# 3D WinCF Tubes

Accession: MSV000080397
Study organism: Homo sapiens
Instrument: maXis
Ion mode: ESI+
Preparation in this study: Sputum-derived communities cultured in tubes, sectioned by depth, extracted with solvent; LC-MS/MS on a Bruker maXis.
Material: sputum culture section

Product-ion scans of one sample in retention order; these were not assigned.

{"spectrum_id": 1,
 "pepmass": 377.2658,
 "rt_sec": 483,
 "moz": [89.0565, 129.0991, 132.0453, 149.0602, 156.1370, 176.0627, 179.1118, 182.0818, 195.1272, 196.1014, 196.1282, 203.1044, 209.1050, 219.1790, 254.1998, 257.1813, 263.2321, 264.2697, 282.2839, 282.8152, 336.1955, 362.2087],
 "rel_int": [351, 331, 302, 218, 331, 218, 311, 999, 302, 292, 277, 218, 193, 213, 203, 232, 183, 455, 277, 351, 252, 173]}

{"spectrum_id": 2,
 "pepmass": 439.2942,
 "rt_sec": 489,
 "moz": [95.0813, 98.9798, 123.0879, 125.0719, 141.0710, 151.0836, 153.0545, 155.0090, 162.0512, 163.1463, 183.0572, 199.0515, 200.0464, 200.0755, 266.2830, 288.1920, 313.1739, 341.3062, 363.3097, 372.2377, 393.3228, 418.3120],
 "rel_int": [147, 149, 143, 130, 177, 132, 124, 156, 145, 132, 135, 999, 124, 143, 184, 135, 132, 258, 124, 132, 156, 128]}

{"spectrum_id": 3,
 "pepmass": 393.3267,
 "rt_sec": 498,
 "moz": [109.0979, 110.1252, 121.0607, 184.0724, 195.1215, 225.2415, 229.1637, 247.0435, 247.1622, 264.2294, 264.2646, 265.2644, 294.3124, 334.2662, 335.2555, 339.2309, 348.1973, 353.2304, 355.2095, 376.3416, 391.2775, 393.3270],
 "rel_int": [195, 124, 95, 631, 102, 77, 75, 84, 80, 95, 266, 195, 77, 100, 82, 93, 93, 97, 93, 82, 77, 999]}

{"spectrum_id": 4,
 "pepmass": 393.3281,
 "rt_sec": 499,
 "moz": [103.0660, 103.8566, 105.0663, 124.9956, 135.1172, 140.0674, 155.0085, 182.0905, 184.0717, 185.0830, 238.0998, 262.2592, 264.2672, 288.2233, 290.2856, 293.2022, 313.7097, 352.1372, 365.4091, 365.8349, 373.2712, 393.3256],
 "rel_int": [117, 125, 121, 93, 126, 104, 95, 136, 326, 93, 113, 113, 182, 134, 119, 130, 95, 95, 106, 95, 102, 999]}

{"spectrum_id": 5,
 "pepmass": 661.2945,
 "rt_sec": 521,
 "moz": [119.0853, 122.0933, 124.9988, 158.0555, 161.1343, 184.0687, 185.0775, 239.2820, 246.1104, 275.2017, 278.2406, 285.2911, 339.0299, 391.1693, 391.2371, 439.1985, 479.9477, 487.4630, 581.3759, 607.3811, 617.5632, 659.2875],
 "rel_int": [66, 70, 55, 69, 61, 171, 84, 62, 57, 57, 60, 63, 64, 59, 63, 82, 67, 58, 55, 102, 58, 999]}

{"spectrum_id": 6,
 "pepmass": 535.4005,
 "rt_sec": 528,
 "moz": [80.0515, 89.0566, 98.0586, 102.0613, 131.0670, 133.0862, 155.0954, 157.0897, 166.0975, 177.1111, 179.1277, 188.1037, 199.1224, 205.1378, 221.1362, 221.8060, 264.2683, 378.0018, 395.2142, 397.3675, 398.3728, 466.3360],
 "rel_int": [144, 158, 100, 118, 140, 126, 122, 100, 136, 160, 185, 264, 211, 107, 216, 130, 108, 100, 115, 999, 185, 103]}

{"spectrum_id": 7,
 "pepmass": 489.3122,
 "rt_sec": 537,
 "moz": [121.1024, 137.0417, 141.1066, 161.0457, 171.0035, 171.1361, 185.0816, 200.0479, 210.1844, 210.2255, 227.2089, 230.2031, 231.1209, 252.1248, 337.2641, 359.9874, 408.2102, 409.3476, 427.8969, 486.4976, 487.2476, 489.3136],
 "rel_int": [28, 27, 28, 38, 29, 29, 33, 27, 75, 38, 36, 36, 31, 30, 29, 28, 32, 34, 32, 30, 30, 999]}

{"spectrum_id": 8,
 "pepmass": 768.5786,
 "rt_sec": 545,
 "moz": [86.0955, 146.9816, 162.9510, 164.0108, 184.0719, 185.0750, 341.3019, 441.2272, 577.5131, 587.5415, 623.4907, 624.5032, 624.5498, 625.5078, 627.5300, 628.5444, 708.5065, 709.5150, 710.5207, 711.5345, 712.5361, 768.5799],
 "rel_int": [112, 328, 136, 133, 999, 121, 221, 132, 141, 123, 180, 176, 128, 189, 327, 287, 106, 137, 142, 210, 128, 231]}

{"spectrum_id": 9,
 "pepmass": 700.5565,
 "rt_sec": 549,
 "moz": [89.0553, 90.0599, 124.9987, 131.0670, 133.0811, 155.0038, 161.1140, 184.0719, 185.0720, 191.1765, 205.0524, 223.1581, 311.2531, 337.2729, 339.2925, 351.1973, 365.2643, 385.2285, 551.3427, 561.5251, 605.5377, 632.5716],
 "rel_int": [68, 60, 93, 96, 161, 55, 58, 999, 88, 58, 56, 68, 64, 112, 142, 65, 59, 55, 56, 54, 61, 57]}

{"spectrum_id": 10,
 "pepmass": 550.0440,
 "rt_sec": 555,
 "moz": [111.0703, 111.1143, 113.8784, 115.0737, 133.0851, 144.0758, 156.0103, 177.1141, 188.1008, 212.0888, 219.0613, 221.1337, 222.1378, 252.2651, 264.2671, 265.1675, 282.2821, 377.2084, 411.3831, 534.5216, 547.4062, 547.4493],
 "rel_int": [155, 140, 157, 147, 479, 266, 136, 258, 155, 149, 136, 153, 144, 205, 787, 201, 218, 234, 999, 222, 142, 184]}

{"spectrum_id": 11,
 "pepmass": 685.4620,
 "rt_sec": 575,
 "moz": [109.0988, 130.0969, 155.1068, 159.1116, 165.1278, 177.1244, 184.0698, 223.1222, 229.1398, 247.2402, 266.2591, 269.1726, 295.2213, 339.2878, 481.3327, 493.3910, 533.4122, 583.3752, 633.5027, 682.6173, 683.4531, 685.4606],
 "rel_int": [138, 128, 234, 151, 138, 207, 172, 172, 128, 219, 122, 124, 132, 434, 156, 151, 202, 124, 205, 149, 155, 999]}

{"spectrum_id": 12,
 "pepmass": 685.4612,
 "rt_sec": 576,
 "moz": [109.1012, 120.8727, 130.0902, 131.0238, 149.1300, 159.0816, 171.1182, 229.1388, 246.2193, 269.1736, 277.2115, 286.1880, 333.2042, 339.2879, 349.2061, 375.2549, 437.3600, 493.3867, 496.2975, 591.3441, 682.5840, 685.4592],
 "rel_int": [417, 332, 251, 243, 435, 291, 251, 273, 247, 402, 431, 265, 339, 767, 288, 262, 339, 822, 262, 254, 262, 999]}
